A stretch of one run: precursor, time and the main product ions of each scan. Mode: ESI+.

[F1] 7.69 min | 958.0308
**tall (33-100%)** 437.3401 / 438.3426 / 455.3508 / 456.3541
**medium (8-33%)** 419.3291 / 439.3499 / 457.3562 / 473.3601 / 595.3657 / 613.3715

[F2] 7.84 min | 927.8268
**tall (33-100%)** 437.3398 / 438.3434 / 455.3498
**medium (8-33%)** 261.1844 / 419.3307 / 456.3539 / 613.3695 / 803.9374
**short (0-8%)** 457.3576 / 596.3582

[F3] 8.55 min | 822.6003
**tall (33-100%)** 236.1109 / 293.0978 / 293.1316 / 567.2106 / 585.2209
**medium (8-33%)** 294.1352 / 311.1083 / 380.1624 / 568.2140 / 586.2231

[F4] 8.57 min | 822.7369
**tall (33-100%)** 236.1107 / 293.0980 / 293.1316 / 567.2105 / 585.2213
**medium (8-33%)** 294.1010 / 294.1348 / 311.1081 / 380.1630 / 586.2241

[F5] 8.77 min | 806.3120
**tall (33-100%)** 236.1109 / 277.1031 / 293.1309 / 569.2244
**medium (8-33%)** 237.1142 / 294.1345 / 295.1198 / 382.1778 / 508.2097 / 570.2299

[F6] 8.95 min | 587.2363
**tall (33-100%)** 236.1106 / 277.1029 / 293.1310
**medium (8-33%)** 237.1136 / 294.1330
**short (0-8%)** 259.0925 / 265.1367 / 278.1055 / 295.1140 / 569.2258

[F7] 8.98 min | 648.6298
**tall (33-100%)** 250.1261 / 498.2291 / 516.2386 / 594.3235 / 612.3338 / 630.3450
**medium (8-33%)** 595.3260 / 613.3387 / 631.3472 / 632.3462

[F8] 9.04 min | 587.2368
**tall (33-100%)** 236.1107 / 293.1304
**medium (8-33%)** 237.1139 / 277.1019 / 294.1375
**short (0-8%)** 238.1068 / 278.1073

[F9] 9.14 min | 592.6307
**tall (33-100%)** 262.2523 / 280.2634
**medium (8-33%)** 281.2669 / 442.3139 / 460.3233
**short (0-8%)** 263.2570 / 412.3056 / 430.3144

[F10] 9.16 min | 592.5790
**tall (33-100%)** 280.2632
**medium (8-33%)** 262.2536 / 264.2685 / 281.2666 / 442.3143
**short (0-8%)** 250.2531 / 263.2556 / 412.3065 / 430.3146 / 460.3240

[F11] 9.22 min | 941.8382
**tall (33-100%)** 421.3453 / 423.3605 / 439.3552 / 440.3594
**medium (8-33%)** 273.2197 / 405.3501 / 422.3472 / 424.3647 / 457.3661 / 597.3757

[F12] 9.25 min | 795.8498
**tall (33-100%)** 236.1110 / 293.1317
**medium (8-33%)** 237.1142 / 294.1344 / 380.1634 / 398.1720
**short (0-8%)** 238.1101 / 254.1209 / 295.1292 / 381.1667

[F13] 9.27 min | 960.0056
**tall (33-100%)** 423.3613 / 441.3713 / 442.3749
**medium (8-33%)** 405.3493 / 424.3633 / 455.3499 / 599.3920 / 600.3944
**short (0-8%)** 339.0902 / 383.3305

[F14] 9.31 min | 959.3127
**tall (33-100%)** 423.3608 / 424.3650 / 441.3710 / 455.3497
**medium (8-33%)** 203.1797 / 383.3308 / 437.3377 / 442.3743 / 456.3522 / 599.3919

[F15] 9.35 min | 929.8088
**tall (33-100%)** 423.3613 / 424.3641 / 441.3715
**medium (8-33%)** 203.1790 / 405.3515 / 442.3743 / 599.3922 / 600.3952
**short (0-8%)** 217.1947 / 383.3286

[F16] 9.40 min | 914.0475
**tall (33-100%)** 423.3612 / 441.3716 / 442.3748
**medium (8-33%)** 217.1952 / 305.0861 / 405.3488 / 424.3633 / 443.3777 / 599.3913
**short (0-8%)** 425.3700

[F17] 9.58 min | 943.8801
**tall (33-100%)** 423.3600 / 424.3635 / 441.3711 / 442.3748
**medium (8-33%)** 189.1645 / 247.2054 / 405.3469 / 425.3695 / 599.3890 / 600.3969

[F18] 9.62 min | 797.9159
**tall (33-100%)** 423.3609 / 424.3647 / 441.3715
**medium (8-33%)** 203.1790 / 221.1903 / 315.2678 / 405.3499 / 442.3746 / 599.3934
**short (0-8%)** 217.1950

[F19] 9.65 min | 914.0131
**tall (33-100%)** 423.3614 / 441.3720 / 442.3751
**medium (8-33%)** 405.3502 / 424.3643 / 599.3932
**short (0-8%)** 203.1799 / 217.1954 / 221.1902 / 600.3948

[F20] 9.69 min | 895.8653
**tall (33-100%)** 423.3610 / 424.3650
**medium (8-33%)** 203.1795 / 229.1953 / 405.3510 / 406.3515 / 581.3828 / 599.3936 / 635.4124 / 767.4579

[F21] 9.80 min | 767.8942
**tall (33-100%)** 423.3607 / 424.3637 / 441.3711 / 442.3738
**medium (8-33%)** 203.1795 / 221.1898 / 233.1896 / 236.1106 / 405.3494 / 599.3923

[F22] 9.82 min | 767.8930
**tall (33-100%)** 423.3606 / 424.3644 / 441.3714 / 442.3743
**medium (8-33%)** 203.1791 / 217.1951 / 221.1902 / 233.1895 / 405.3513 / 599.3903

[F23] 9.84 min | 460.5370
**tall (33-100%)** 280.2632
**medium (8-33%)** 250.2544 / 262.2531 / 281.2667
**short (0-8%)** 263.2571 / 322.2730

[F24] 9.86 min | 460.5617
**tall (33-100%)** 280.2634
**medium (8-33%)** 262.2520 / 281.2666
**short (0-8%)** 227.1750 / 250.2510 / 312.2900 / 394.2979 / 442.3127

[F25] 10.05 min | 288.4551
**tall (33-100%)** 270.2786
**medium (8-33%)** 226.2535 / 244.2649 / 271.2809

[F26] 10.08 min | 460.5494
**tall (33-100%)** 280.2633
**medium (8-33%)** 262.2531 / 281.2661
**short (0-8%)** 250.2545 / 263.2567 / 442.3161

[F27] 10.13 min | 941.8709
**tall (33-100%)** 421.3447 / 439.3556 / 440.3592
**medium (8-33%)** 422.3477 / 597.3762
**short (0-8%)** 219.1743 / 245.1897 / 381.3130 / 423.3539 / 441.3626

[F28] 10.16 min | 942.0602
**tall (33-100%)** 421.3449 / 439.3557 / 440.3585
**medium (8-33%)** 245.1888 / 422.3485
**short (0-8%)** 219.1742 / 381.3131 / 441.3632 / 457.3654 / 597.3768

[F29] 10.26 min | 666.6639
**tall (33-100%)** 250.1264 / 278.1208 / 498.2298 / 516.2404 / 612.3329 / 630.3459
**medium (8-33%)** 372.1978 / 400.1935 / 499.2323 / 631.3450

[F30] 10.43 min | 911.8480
**tall (33-100%)** 421.3456 / 439.3559
**medium (8-33%)** 245.1884 / 381.3136 / 422.3483 / 440.3593 / 441.3647 / 597.3746
**short (0-8%)** 219.1738 / 409.3428

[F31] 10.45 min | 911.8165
**tall (33-100%)** 421.3432 / 439.3548 / 440.3592
**medium (8-33%)** 225.0748 / 245.1908 / 381.3153 / 422.3492 / 597.3762
**short (0-8%)** 259.2035 / 279.1008

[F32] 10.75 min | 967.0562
**tall (33-100%)** 456.3098 / 474.3209
**medium (8-33%)** 438.2993 / 457.3128 / 475.3234
**short (0-8%)** 360.2162 / 439.2996 / 476.3262

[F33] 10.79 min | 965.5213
**tall (33-100%)** 456.3101 / 474.3208
**medium (8-33%)** 438.2988 / 457.3129 / 475.3234
**short (0-8%)** 360.2165 / 476.3253

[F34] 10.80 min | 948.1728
**tall (33-100%)** 456.3095 / 474.3199
**medium (8-33%)** 438.2972 / 457.3127 / 475.3235 / 476.3264
**short (0-8%)** 360.2163 / 439.2881 / 458.3151

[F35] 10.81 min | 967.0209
**tall (33-100%)** 456.3099 / 474.3210
**medium (8-33%)** 438.2987 / 457.3131 / 475.3232
**short (0-8%)** 476.3254

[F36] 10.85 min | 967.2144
**tall (33-100%)** 456.3095 / 474.3203
**medium (8-33%)** 438.2986 / 457.3129 / 475.3228
**short (0-8%)** 378.2268 / 439.3014 / 476.3257

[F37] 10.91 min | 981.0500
**tall (33-100%)** 488.3357 / 489.3383
**medium (8-33%)** 470.3251
**short (0-8%)** 146.0819 / 392.2387 / 471.3293 / 490.3419

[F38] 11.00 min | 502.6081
**tall (33-100%)** 160.0972 / 378.2629 / 406.2583
**medium (8-33%)** 197.1322 / 202.1088 / 336.2170 / 379.2659 / 407.2635 / 484.3419
**short (0-8%)** 161.1000

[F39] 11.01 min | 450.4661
**tall (33-100%)** 309.2423
**medium (8-33%)** 278.2475 / 310.2454
**short (0-8%)** 216.0620 / 235.2071 / 311.2468

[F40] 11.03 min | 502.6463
**tall (33-100%)** 160.0971 / 378.2632 / 406.2577
**medium (8-33%)** 161.0994 / 202.1080 / 379.2654 / 407.2616 / 484.3407
**short (0-8%)** 270.1697 / 485.3432

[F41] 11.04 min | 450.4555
**tall (33-100%)** 309.2420 / 310.2454
**medium (8-33%)** 278.2469 / 311.2440 / 378.2658 / 379.2646 / 406.2581
**short (0-8%)** 216.0627 / 217.1969 / 235.2048

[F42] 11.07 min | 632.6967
**tall (33-100%)** 502.3525
**medium (8-33%)** 250.1275 / 503.3541 / 614.3503
**short (0-8%)** 251.1290 / 268.1382 / 398.2143 / 460.2150 / 505.3594 / 596.3398

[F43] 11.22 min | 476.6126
**tall (33-100%)** 440.3142 / 458.3255 / 459.3282
**medium (8-33%)** 304.1895 / 370.3091 / 396.3236 / 422.3061 / 441.3166
**short (0-8%)** 206.1191 / 371.3130

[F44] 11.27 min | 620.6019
**tall (33-100%)** 250.1256 / 516.3668 / 517.3690 / 602.3112
**medium (8-33%)** 278.1205 / 372.1997 / 518.3738 / 566.2902 / 584.3003 / 603.3160

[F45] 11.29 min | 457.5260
**tall (33-100%)** 163.1131 / 195.1177 / 197.1307 / 199.1485 / 209.1335 / 215.1413 / 225.1632 / 227.1463 / 315.1971 / 439.2837

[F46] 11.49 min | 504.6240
**tall (33-100%)** 160.0970
**medium (8-33%)** 195.1741 / 202.1082 / 262.2517 / 304.2630 / 325.0734 / 350.2292 / 398.3385 / 486.3553 / 487.3555

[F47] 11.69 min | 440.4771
**tall (33-100%)** 299.2578
**medium (8-33%)** 243.2319 / 300.2611
**short (0-8%)** 268.2637

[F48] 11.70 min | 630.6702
**tall (33-100%)** 250.1270 / 251.1285 / 612.3360
**medium (8-33%)** 268.1373 / 278.1199 / 296.1322 / 299.2596 / 498.2265 / 594.3211 / 613.3337

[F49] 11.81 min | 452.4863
**tall (33-100%)** 311.2581
**medium (8-33%)** 280.2633 / 312.2614
**short (0-8%)** 237.2222 / 281.2676

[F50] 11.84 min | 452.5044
**tall (33-100%)** 311.2583
**medium (8-33%)** 280.2633 / 312.2611

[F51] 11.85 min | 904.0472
**tall (33-100%)** 311.2580 / 452.2760
**medium (8-33%)** 312.2612 / 434.2646 / 453.2793
**short (0-8%)** 280.2631 / 391.2230 / 435.2689 / 454.2812

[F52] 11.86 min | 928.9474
**tall (33-100%)** 311.2581 / 452.2755
**medium (8-33%)** 312.2616 / 391.2206 / 434.2638 / 435.2694 / 453.2796 / 454.2818 / 474.2569
**short (0-8%)** 216.0643

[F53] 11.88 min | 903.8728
**tall (33-100%)** 311.2574 / 452.2749
**medium (8-33%)** 312.2615 / 434.2647 / 453.2799
**short (0-8%)** 281.2687 / 391.2214 / 435.2667 / 454.2800 / 574.3360

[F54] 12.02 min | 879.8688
**tall (33-100%)** 299.2577 / 440.2756
**medium (8-33%)** 300.2620 / 422.2657 / 441.2788
**short (0-8%)** 379.2238 / 423.2682 / 442.2808

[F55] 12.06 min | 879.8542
**tall (33-100%)** 440.2760
**medium (8-33%)** 299.2583 / 300.2574 / 422.2656 / 441.2773
**short (0-8%)** 269.2658 / 379.2233 / 423.2696 / 442.2826 / 758.1933

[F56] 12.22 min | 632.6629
**tall (33-100%)** 250.1265
**medium (8-33%)** 222.0953 / 251.1281 / 278.1212 / 442.2029 / 460.2123 / 560.3173 / 578.3292 / 596.3391 / 614.3487

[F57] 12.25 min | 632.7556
**tall (33-100%)** 250.1267
**medium (8-33%)** 222.0950 / 251.1297 / 278.1214 / 442.2031 / 460.2136 / 578.3262 / 596.3386 / 597.3423 / 614.3486

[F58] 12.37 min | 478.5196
**tall (33-100%)** 337.2737
**medium (8-33%)** 306.2788 / 338.2766
**short (0-8%)** 307.2819

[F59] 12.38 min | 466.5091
**tall (33-100%)** 325.2729
**medium (8-33%)** 326.2769 / 337.2733
**short (0-8%)** 294.2786 / 295.2824 / 338.2766

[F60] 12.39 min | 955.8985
**tall (33-100%)** 337.2732 / 478.2918
**medium (8-33%)** 338.2765 / 460.2811 / 479.2951
**short (0-8%)** 461.2843 / 480.2974

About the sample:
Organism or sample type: Sorangium cellulosum
Mass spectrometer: maXis 4G
Preparation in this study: Culture extracts (pools of three biological replicates) and medium blank extracts; LC-MS on maXis 4G qTOF, auto-MS2 versus SPL-MS2 acquisition.
Study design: Method development for SPL-MS2, a data acquisition approach for LC-MS2 of myxobacterial extracts, compared with standard auto-MS2. Two Sorangium cellulosum strains were grown in several media, and extracts pooled from three biological replicates were measured in technical triplicate, together with medium blanks.
Sample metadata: medium: A medium; extract: culture extract; method: auto-MS2; strain: So ceGT47
Dataset: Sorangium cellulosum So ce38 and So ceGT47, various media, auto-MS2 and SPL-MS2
